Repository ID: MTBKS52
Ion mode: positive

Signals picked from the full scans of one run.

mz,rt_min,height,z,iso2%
525.128,5.33,2.6e1,-,-
605.084,5.33,1.1e1,-,-
999.250,5.34,1.8e1,-,-
799.181,5.35,3.4e1,-,-
111.981,5.36,2.3e1,-,-
469.041,5.36,1.8e1,-,-
114.967,5.36,1.1e1,-,-
149.133,5.37,1.5e1,-,-
100.509,5.37,1.2e1,-,-
266.065,5.38,2.3e1,-,-
351.072,5.38,1.6e1,-,-
112.958,5.38,1.2e1,-,-
139.994,5.38,1.1e1,-,-
110.018,5.39,1.4e1,-,-
836.271,5.40,3.9e1,-,-
117.965,5.40,1.2e1,-,-
520.232,5.42,2.4e1,-,-
112.015,5.42,2.4e1,-,-
171.996,5.42,1.5e1,-,-
182.983,5.43,1.1e1,-,-
141.964,5.44,3.9e1,-,-
115.967,5.44,1.7e1,-,-
261.077,5.46,1.4e1,-,-
169.984,5.46,1.2e1,-,-
491.129,5.48,3.7e1,-,-
742.186,5.50,1.5e1,-,-
112.962,5.50,1.1e1,-,-
741.197,5.51,2.2e1,-,-
833.248,5.51,4.3e1,-,-
112.015,5.52,2.6e1,-,-
963.259,5.53,2.1e1,-,-
139.990,5.53,1.4e1,-,-
331.084,5.54,4.0e1,-,-
771.221,5.54,2.3e1,-,-
110.021,5.54,1.4e1,-,-
964.287,5.54,1.2e1,-,-
100.507,5.54,1.1e1,-,-
711.193,5.55,5.4e1,-,-
671.194,5.55,3.1e1,-,-
712.207,5.55,1.7e1,-,-
492.118,5.56,1.5e1,-,-
171.994,5.56,1.5e1,-,-
154.995,5.57,1.7e1,-,-
158.013,5.61,1.2e1,-,-
139.025,5.61,1.1e1,-,-
145.930,5.62,1.5e1,-,-
775.209,5.62,1.5e1,-,-
493.130,5.64,2.8e1,-,-
599.308,5.67,1.9e1,-,-
829.190,5.67,1.6e1,-,-
114.972,5.67,1.5e1,-,-
805.287,5.67,1.1e1,-,-
772.243,5.68,1.7e1,-,-
156.970,5.69,1.6e1,-,-
145.931,5.69,1.6e1,-,-
241.889,5.69,1.2e1,-,-
115.966,5.70,1.8e1,-,-
567.177,5.71,4.3e1,-,-
405.110,5.72,1.0e1,-,-
741.206,5.72,3.3e1,-,-
711.195,5.73,3.2e1,-,-
515.248,5.73,1.5e1,-,-
100.509,5.73,1.4e1,-,-
111.984,5.74,2.6e1,-,-
154.989,5.75,1.5e1,-,-
171.995,5.76,1.6e1,-,-
285.171,5.76,1.3e1,-,-
331.214,5.78,1.3e1,-,-
213.152,5.79,4.6e1,-,-
330.078,5.79,3.3e1,-,-
114.968,5.79,1.1e1,-,-
159.964,5.80,1.1e1,-,-
186.959,5.81,4.6e1,-,-
143.963,5.83,1.3e1,-,-
115.963,5.83,1.8e1,-,-
219.104,5.85,2.6e1,-,-
111.985,5.86,2.0e1,-,-
557.170,5.87,4.7e1,-,-
114.972,5.88,1.3e1,-,-
761.229,5.89,3.6e1,-,-
171.151,5.90,1.3e1,-,-
775.207,5.91,3.3e1,-,-
237.958,5.94,5.0e1,-,-
139.037,5.94,4.7e1,-,-
233.991,5.94,1.5e1,-,-
121.029,5.94,1.9e1,-,-
358.142,5.95,5.0e1,-,-
801.211,5.96,1.7e1,-,-
341.139,5.97,2.3e1,-,-
171.995,5.98,1.2e1,-,-
186.957,5.99,4.3e1,-,-
655.215,6.00,1.1e1,-,-
745.203,6.00,3.6e1,-,-
114.968,6.00,1.6e1,-,-
154.993,6.01,2.0e1,-,-
139.992,6.01,1.3e1,-,-
111.985,6.02,2.7e1,-,-
112.015,6.05,2.3e1,-,-
100.509,6.05,1.2e1,-,-
186.962,6.06,4.8e1,-,-
112.016,6.07,2.5e1,-,-
331.080,6.10,2.1e1,-,-
659.203,6.11,5.3e1,1,-
169.978,6.11,1.3e1,-,-
110.018,6.11,2.5e1,-,-
156.973,6.12,1.6e1,-,-
711.192,6.12,1.3e1,-,-
141.961,6.14,5.4e1,-,-
393.083,6.15,2.0e1,-,-
114.971,6.15,1.3e1,-,-
630.131,6.16,1.4e1,-,-
115.966,6.18,1.7e1,-,-
100.508,6.22,1.3e1,-,-
111.987,6.23,2.4e1,-,-
128.952,6.25,5.4e1,-,-
824.350,6.25,2.3e1,-,-
659.211,6.25,1.5e1,-,-
186.960,6.28,4.4e1,-,-
141.964,6.30,4.7e1,-,-
159.968,6.31,1.5e1,-,-
598.169,6.31,1.1e1,-,-
689.210,6.32,4.3e1,1,-
257.232,6.32,1.6e1,-,-
236.937,6.32,1.1e1,-,-
179.145,6.33,3.8e1,-,-
714.292,6.33,3.3e1,-,-
283.249,6.33,1.2e1,-,-
481.317,6.34,4.6e1,-,-
161.136,6.34,2.3e1,-,-
413.137,6.34,1.8e1,-,-
197.153,6.34,1.6e1,-,-
669.176,6.37,2.7e1,-,-
447.228,6.38,3.3e1,-,-
670.193,6.38,1.7e1,-,-
112.958,6.38,1.3e1,-,-
158.003,6.39,1.4e1,-,-
112.017,6.40,3.0e1,-,-
801.219,6.42,2.8e1,-,-
281.222,6.42,1.1e1,-,-
801.234,6.43,2.9e1,-,-
115.963,6.43,1.7e1,-,-
255.213,6.43,1.7e1,-,-
145.930,6.43,1.3e1,-,-
796.261,6.44,2.4e1,-,-
159.961,6.44,1.4e1,-,-
177.055,6.44,1.1e1,-,-
154.991,6.46,1.8e1,-,-
114.969,6.46,1.4e1,-,-
269.139,6.48,3.0e1,-,-
159.967,6.48,1.5e1,-,-
110.018,6.49,2.4e1,-,-
419.100,6.51,3.6e1,1,-
171.995,6.51,1.9e1,-,-
112.963,6.51,1.5e1,-,-
186.959,6.53,5.1e1,-,-
139.992,6.54,1.1e1,-,-
154.989,6.56,2.0e1,-,-
241.888,6.57,1.3e1,-,-
112.958,6.58,1.9e1,-,-
115.966,6.59,2.1e1,-,-
258.887,6.59,1.2e1,-,-
271.204,6.60,1.4e1,-,-
139.987,6.62,1.5e1,-,-
157.996,6.62,1.2e1,-,-
111.519,6.62,1.1e1,-,-
729.365,6.64,1.0e1,-,-
549.311,6.65,3.1e1,-,-
143.961,6.65,1.4e1,-,-
114.971,6.65,1.3e1,-,-
145.933,6.66,1.7e1,-,-
141.959,6.67,4.6e1,-,-
158.005,6.67,1.4e1,-,-
184.990,6.67,1.1e1,-,-
117.960,6.67,1.0e1,-,-
169.981,6.71,1.9e1,-,-
111.984,6.72,3.0e1,-,-
631.212,6.72,1.3e1,-,-
154.995,6.73,2.8e1,-,-
139.987,6.73,1.9e1,-,-
159.966,6.73,1.7e1,-,-
182.988,6.75,1.7e1,-,-
158.010,6.75,1.2e1,-,-
110.019,6.81,2.3e1,-,-
158.006,6.81,1.3e1,-,-
114.972,6.83,1.4e1,-,-
159.962,6.84,1.2e1,-,-
169.983,6.85,2.3e1,-,-
139.989,6.89,1.5e1,-,-
158.008,6.90,1.7e1,-,-
112.959,6.90,1.0e1,-,-
111.986,6.92,2.6e1,-,-
111.521,6.92,1.6e1,-,-
843.231,6.94,5.5e1,1,-
874.170,6.94,1.9e1,-,-
171.990,6.95,1.8e1,-,-
821.233,6.95,1.3e1,-,-
141.962,6.96,5.3e1,-,-
154.992,6.98,2.0e1,-,-
115.967,6.99,1.7e1,-,-
114.969,7.00,1.1e1,-,-
